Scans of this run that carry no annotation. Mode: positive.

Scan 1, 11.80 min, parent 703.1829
Peak: 117.0908, Intensity: 38.5
Peak: 175.1344, Intensity: 29.6
Peak: 186.1244, Intensity: 28.2
Peak: 233.1761, Intensity: 20.6
Peak: 313.2006, Intensity: 31.2
Peak: 331.2117, Intensity: 23.4
Peak: 342.2208, Intensity: 20.3
Peak: 351.2266, Intensity: 33.7
Peak: 371.2422, Intensity: 23.2
Peak: 380.2480, Intensity: 60.6
Peak: 380.7522, Intensity: 22.6
Peak: 389.2552, Intensity: 60.3
Peak: 409.2691, Intensity: 83.9
Peak: 409.7713, Intensity: 42.7
Peak: 429.2855, Intensity: 18.8
Peak: 438.2893, Intensity: 100.0
Peak: 438.7943, Intensity: 41.7
Peak: 447.2953, Intensity: 76.3
Peak: 448.2976, Intensity: 19.7
Peak: 467.3104, Intensity: 86.5
Peak: 467.8137, Intensity: 47.6
Peak: 496.3304, Intensity: 79.0
Peak: 496.8328, Intensity: 38.9
Peak: 505.3375, Intensity: 67.2
Peak: 525.3525, Intensity: 69.6
Peak: 525.8590, Intensity: 34.9
Peak: 526.3517, Intensity: 19.3
Peak: 554.3751, Intensity: 33.1
Peak: 554.8729, Intensity: 33.5
Peak: 563.3793, Intensity: 54.7
Peak: 583.3928, Intensity: 27.0
Peak: 583.8950, Intensity: 21.3
Peak: 621.4211, Intensity: 61.9
Peak: 622.4264, Intensity: 22.1
Peak: 679.4631, Intensity: 67.3
Peak: 680.4669, Intensity: 25.4

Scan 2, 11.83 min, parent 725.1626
Peak: 117.0915, Intensity: 5.4
Peak: 185.1213, Intensity: 3.8
Peak: 232.1166, Intensity: 3.7
Peak: 244.1688, Intensity: 3.4
Peak: 379.2424, Intensity: 4.1
Peak: 408.2611, Intensity: 4.4
Peak: 409.2714, Intensity: 6.6
Peak: 409.7678, Intensity: 3.8
Peak: 437.2827, Intensity: 5.3
Peak: 438.2855, Intensity: 5.2
Peak: 467.3102, Intensity: 6.7
Peak: 495.3284, Intensity: 4.4
Peak: 496.3288, Intensity: 4.6
Peak: 554.3712, Intensity: 3.5
Peak: 706.1473, Intensity: 31.7
Peak: 706.4810, Intensity: 19.3
Peak: 706.8253, Intensity: 16.4
Peak: 707.1564, Intensity: 9.3
Peak: 711.4979, Intensity: 3.5
Peak: 723.4798, Intensity: 4.0
Peak: 725.1588, Intensity: 100.0

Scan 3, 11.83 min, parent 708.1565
Peak: 706.1505, Intensity: 84.4
Peak: 706.4848, Intensity: 100.0

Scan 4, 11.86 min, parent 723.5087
Peak: 115.0752, Intensity: 23.6
Peak: 157.1207, Intensity: 25.6
Peak: 313.1998, Intensity: 22.1
Peak: 380.2415, Intensity: 36.1
Peak: 380.7527, Intensity: 22.1
Peak: 387.2332, Intensity: 26.4
Peak: 400.2626, Intensity: 20.9
Peak: 409.2633, Intensity: 42.8
Peak: 437.2824, Intensity: 23.1
Peak: 439.2928, Intensity: 23.1
Peak: 447.2837, Intensity: 19.4
Peak: 466.3145, Intensity: 19.2
Peak: 466.7990, Intensity: 22.1
Peak: 467.3132, Intensity: 51.0
Peak: 467.8041, Intensity: 22.4
Peak: 468.3116, Intensity: 23.4
Peak: 503.3217, Intensity: 23.6
Peak: 505.3403, Intensity: 18.9
Peak: 524.3418, Intensity: 30.8
Peak: 561.3585, Intensity: 35.3
Peak: 563.3805, Intensity: 26.9
Peak: 621.4178, Intensity: 33.3
Peak: 679.4569, Intensity: 21.4
Peak: 706.1509, Intensity: 100.0
Peak: 706.4930, Intensity: 49.2
Peak: 706.8261, Intensity: 43.0
Peak: 707.1516, Intensity: 23.4
Peak: 719.9919, Intensity: 19.4

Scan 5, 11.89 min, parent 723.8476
Peak: 87.0446, Intensity: 23.7
Peak: 342.2212, Intensity: 26.0
Peak: 380.2527, Intensity: 28.8
Peak: 389.2493, Intensity: 32.4
Peak: 409.2707, Intensity: 75.4
Peak: 437.2835, Intensity: 21.8
Peak: 438.2879, Intensity: 43.6
Peak: 446.2914, Intensity: 21.5
Peak: 447.3019, Intensity: 29.3
Peak: 466.3023, Intensity: 21.8
Peak: 467.3089, Intensity: 72.6
Peak: 467.8116, Intensity: 22.1
Peak: 496.3304, Intensity: 29.9
Peak: 505.3277, Intensity: 21.8
Peak: 525.3536, Intensity: 36.3
Peak: 554.8684, Intensity: 23.7
Peak: 583.8918, Intensity: 29.9
Peak: 621.4198, Intensity: 27.1
Peak: 706.1493, Intensity: 73.5
Peak: 706.4915, Intensity: 100.0
Peak: 706.8809, Intensity: 24.9
Peak: 720.0121, Intensity: 24.6

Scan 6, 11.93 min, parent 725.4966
Peak: 117.0915, Intensity: 2.6
Peak: 186.1271, Intensity: 2.0
Peak: 215.1479, Intensity: 1.6
Peak: 261.1358, Intensity: 1.4
Peak: 351.2299, Intensity: 2.2
Peak: 371.2397, Intensity: 1.7
Peak: 389.2525, Intensity: 2.8
Peak: 409.2657, Intensity: 3.7
Peak: 409.7699, Intensity: 3.1
Peak: 437.2817, Intensity: 2.4
Peak: 438.2921, Intensity: 3.7
Peak: 438.7899, Intensity: 1.9
Peak: 445.2804, Intensity: 1.8
Peak: 447.2965, Intensity: 1.9
Peak: 466.3008, Intensity: 1.6
Peak: 467.3078, Intensity: 3.8
Peak: 467.8118, Intensity: 2.4
Peak: 495.3316, Intensity: 1.7
Peak: 496.3297, Intensity: 4.8
Peak: 496.8322, Intensity: 1.7
Peak: 503.3197, Intensity: 1.4
Peak: 505.3406, Intensity: 2.3
Peak: 525.3462, Intensity: 2.4
Peak: 525.8541, Intensity: 2.5
Peak: 554.8735, Intensity: 1.4
Peak: 563.3769, Intensity: 2.7
Peak: 583.3874, Intensity: 2.4
Peak: 621.4193, Intensity: 2.7
Peak: 679.4705, Intensity: 2.6
Peak: 706.1453, Intensity: 7.5
Peak: 706.4914, Intensity: 4.6
Peak: 706.8182, Intensity: 3.7
Peak: 707.1520, Intensity: 2.1
Peak: 725.4955, Intensity: 100.0

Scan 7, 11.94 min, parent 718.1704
Peak: 117.0922, Intensity: 7.0
Peak: 233.1750, Intensity: 6.4
Peak: 380.2513, Intensity: 9.1
Peak: 389.2552, Intensity: 6.5
Peak: 408.2633, Intensity: 5.0
Peak: 408.7592, Intensity: 5.3
Peak: 409.2633, Intensity: 6.0
Peak: 438.2903, Intensity: 6.4
Peak: 438.8052, Intensity: 6.2
Peak: 447.2930, Intensity: 8.1
Peak: 466.3023, Intensity: 10.9
Peak: 467.3105, Intensity: 13.9
Peak: 496.3348, Intensity: 14.1
Peak: 505.3349, Intensity: 5.7
Peak: 525.3506, Intensity: 6.5
Peak: 554.3709, Intensity: 7.5
Peak: 563.3749, Intensity: 8.4
Peak: 621.4349, Intensity: 6.3
Peak: 679.4623, Intensity: 8.5
Peak: 715.4815, Intensity: 88.4
Peak: 715.8142, Intensity: 100.0
Peak: 716.0580, Intensity: 5.6
Peak: 716.1528, Intensity: 61.0
Peak: 716.4850, Intensity: 31.6

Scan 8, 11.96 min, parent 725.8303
Peak: 117.0904, Intensity: 1.7
Peak: 175.1353, Intensity: 1.8
Peak: 313.2002, Intensity: 2.0
Peak: 331.2150, Intensity: 1.3
Peak: 342.2213, Intensity: 1.1
Peak: 351.2219, Intensity: 1.2
Peak: 371.2407, Intensity: 1.4
Peak: 380.2476, Intensity: 2.7
Peak: 389.2539, Intensity: 2.1
Peak: 409.2675, Intensity: 3.0
Peak: 438.2927, Intensity: 3.7
Peak: 438.7936, Intensity: 1.2
Peak: 447.2931, Intensity: 3.1
Peak: 466.3039, Intensity: 1.1
Peak: 467.3124, Intensity: 4.2
Peak: 467.8124, Intensity: 3.3
Peak: 495.3237, Intensity: 1.1
Peak: 496.3265, Intensity: 3.1
Peak: 496.8368, Intensity: 1.4
Peak: 503.3267, Intensity: 1.2
Peak: 505.3376, Intensity: 3.1
Peak: 525.3474, Intensity: 3.4
Peak: 525.8557, Intensity: 1.5
Peak: 553.3663, Intensity: 1.2
Peak: 554.3679, Intensity: 1.2
Peak: 554.8795, Intensity: 1.2
Peak: 583.3909, Intensity: 1.4
Peak: 612.4144, Intensity: 1.3
Peak: 621.4214, Intensity: 1.3
Peak: 679.4629, Intensity: 2.2
Peak: 706.1485, Intensity: 3.9
Peak: 706.4901, Intensity: 2.2
Peak: 706.8239, Intensity: 1.5
Peak: 725.8310, Intensity: 100.0

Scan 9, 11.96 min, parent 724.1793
Peak: 99.0791, Intensity: 21.2
Peak: 115.0727, Intensity: 25.1
Peak: 117.0904, Intensity: 26.9
Peak: 175.1350, Intensity: 34.1
Peak: 351.2232, Intensity: 30.7
Peak: 371.2426, Intensity: 25.5
Peak: 380.2434, Intensity: 38.5
Peak: 380.7474, Intensity: 25.9
Peak: 389.2561, Intensity: 34.9
Peak: 409.2660, Intensity: 100.0
Peak: 409.7718, Intensity: 26.4
Peak: 437.2804, Intensity: 27.3
Peak: 438.2881, Intensity: 84.7
Peak: 438.8009, Intensity: 44.0
Peak: 445.2790, Intensity: 25.1
Peak: 447.2950, Intensity: 61.0
Peak: 467.3091, Intensity: 68.3
Peak: 467.8136, Intensity: 27.1
Peak: 496.3276, Intensity: 46.5
Peak: 496.8267, Intensity: 32.3
Peak: 505.3367, Intensity: 36.4
Peak: 525.3546, Intensity: 48.1
Peak: 525.8550, Intensity: 36.4
Peak: 554.3710, Intensity: 40.5
Peak: 554.8758, Intensity: 27.4
Peak: 563.3758, Intensity: 46.3
Peak: 583.3964, Intensity: 38.7
Peak: 583.8982, Intensity: 26.7
Peak: 621.4139, Intensity: 52.1
Peak: 679.4642, Intensity: 36.4
Peak: 706.1556, Intensity: 26.6
Peak: 706.4792, Intensity: 27.8

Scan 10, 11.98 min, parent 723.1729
Peak: 117.0906, Intensity: 35.5
Peak: 175.1319, Intensity: 42.5
Peak: 186.1254, Intensity: 46.3
Peak: 273.1857, Intensity: 23.4
Peak: 313.2015, Intensity: 31.7
Peak: 351.2256, Intensity: 33.9
Peak: 351.7266, Intensity: 26.0
Peak: 379.2392, Intensity: 24.2
Peak: 380.2473, Intensity: 71.5
Peak: 380.7538, Intensity: 35.1
Peak: 389.2550, Intensity: 75.9
Peak: 408.2583, Intensity: 24.6
Peak: 409.2680, Intensity: 88.0
Peak: 409.7765, Intensity: 35.1
Peak: 437.7877, Intensity: 23.9
Peak: 438.2905, Intensity: 100.0
Peak: 438.7880, Intensity: 66.9
Peak: 447.2918, Intensity: 87.6
Peak: 467.3115, Intensity: 79.3
Peak: 467.8092, Intensity: 64.9
Peak: 495.3199, Intensity: 27.9
Peak: 496.3285, Intensity: 81.8
Peak: 496.8279, Intensity: 38.5
Peak: 497.3405, Intensity: 26.0
Peak: 505.3356, Intensity: 58.9
Peak: 525.3527, Intensity: 78.2
Peak: 525.8528, Intensity: 52.7
Peak: 554.3742, Intensity: 73.5
Peak: 563.3794, Intensity: 51.9
Peak: 582.3817, Intensity: 30.5
Peak: 583.3949, Intensity: 47.3
Peak: 621.4171, Intensity: 99.0
Peak: 622.4255, Intensity: 24.6
Peak: 679.4617, Intensity: 55.5
Peak: 680.4612, Intensity: 28.9

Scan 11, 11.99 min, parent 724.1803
Peak: 115.0764, Intensity: 33.3
Peak: 117.0917, Intensity: 43.8
Peak: 157.1057, Intensity: 31.0
Peak: 175.1346, Intensity: 30.1
Peak: 215.1463, Intensity: 34.9
Peak: 313.1963, Intensity: 34.0
Peak: 342.2215, Intensity: 38.8
Peak: 371.2462, Intensity: 32.0
Peak: 379.2393, Intensity: 27.9
Peak: 380.2492, Intensity: 36.5
Peak: 380.7448, Intensity: 30.6
Peak: 389.2585, Intensity: 31.1
Peak: 409.2729, Intensity: 86.8
Peak: 438.2916, Intensity: 77.3
Peak: 438.7934, Intensity: 39.0
Peak: 447.2953, Intensity: 67.8
Peak: 467.3080, Intensity: 100.0
Peak: 467.8141, Intensity: 68.4
Peak: 468.3139, Intensity: 40.8
Peak: 496.3306, Intensity: 96.0
Peak: 496.8304, Intensity: 44.6
Peak: 503.3248, Intensity: 30.4
Peak: 505.3395, Intensity: 64.4
Peak: 525.3519, Intensity: 63.5
Peak: 525.8517, Intensity: 31.7
Peak: 554.3622, Intensity: 36.5
Peak: 554.8798, Intensity: 32.4
Peak: 563.3768, Intensity: 36.0
Peak: 564.3754, Intensity: 25.0
Peak: 582.3799, Intensity: 25.8
Peak: 583.3854, Intensity: 29.3
Peak: 612.4132, Intensity: 46.0
Peak: 621.4220, Intensity: 48.5
Peak: 679.4691, Intensity: 37.7
Peak: 680.4543, Intensity: 25.6
Peak: 706.1581, Intensity: 27.0

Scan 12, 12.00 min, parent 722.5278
Peak: 99.0791, Intensity: 15.2
Peak: 117.0915, Intensity: 17.4
Peak: 175.1352, Intensity: 20.1
Peak: 186.1252, Intensity: 26.8
Peak: 313.2048, Intensity: 21.4
Peak: 331.2154, Intensity: 14.7
Peak: 351.2262, Intensity: 25.5
Peak: 371.2365, Intensity: 16.5
Peak: 379.2357, Intensity: 15.1
Peak: 380.2461, Intensity: 44.8
Peak: 380.7443, Intensity: 16.9
Peak: 389.2531, Intensity: 37.6
Peak: 409.2680, Intensity: 55.7
Peak: 409.7715, Intensity: 27.2
Peak: 437.2885, Intensity: 14.5
Peak: 438.2912, Intensity: 100.0
Peak: 438.7855, Intensity: 20.4
Peak: 447.2942, Intensity: 49.8
Peak: 467.3084, Intensity: 68.1
Peak: 467.8099, Intensity: 36.2
Peak: 496.3297, Intensity: 69.9
Peak: 496.8321, Intensity: 36.9
Peak: 505.3350, Intensity: 42.1
Peak: 524.3436, Intensity: 16.0
Peak: 525.3525, Intensity: 41.7
Peak: 525.8556, Intensity: 44.7
Peak: 526.3547, Intensity: 19.8
Peak: 554.3770, Intensity: 41.1
Peak: 563.3840, Intensity: 33.9
Peak: 583.3923, Intensity: 20.6
Peak: 583.8945, Intensity: 23.5
Peak: 621.4236, Intensity: 25.5
Peak: 622.4258, Intensity: 15.6
Peak: 679.4636, Intensity: 47.4
Peak: 680.4641, Intensity: 20.6

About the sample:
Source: Homo sapiens
Mass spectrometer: maXis
Study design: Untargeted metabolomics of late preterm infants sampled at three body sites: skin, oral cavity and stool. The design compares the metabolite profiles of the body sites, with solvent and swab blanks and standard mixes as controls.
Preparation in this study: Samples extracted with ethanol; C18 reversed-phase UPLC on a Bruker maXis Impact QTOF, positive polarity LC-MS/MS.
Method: C18 RP-UPLC maXis Impact positive mode
Clinical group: healthy late preterm infant
Material: skin swab
Tags: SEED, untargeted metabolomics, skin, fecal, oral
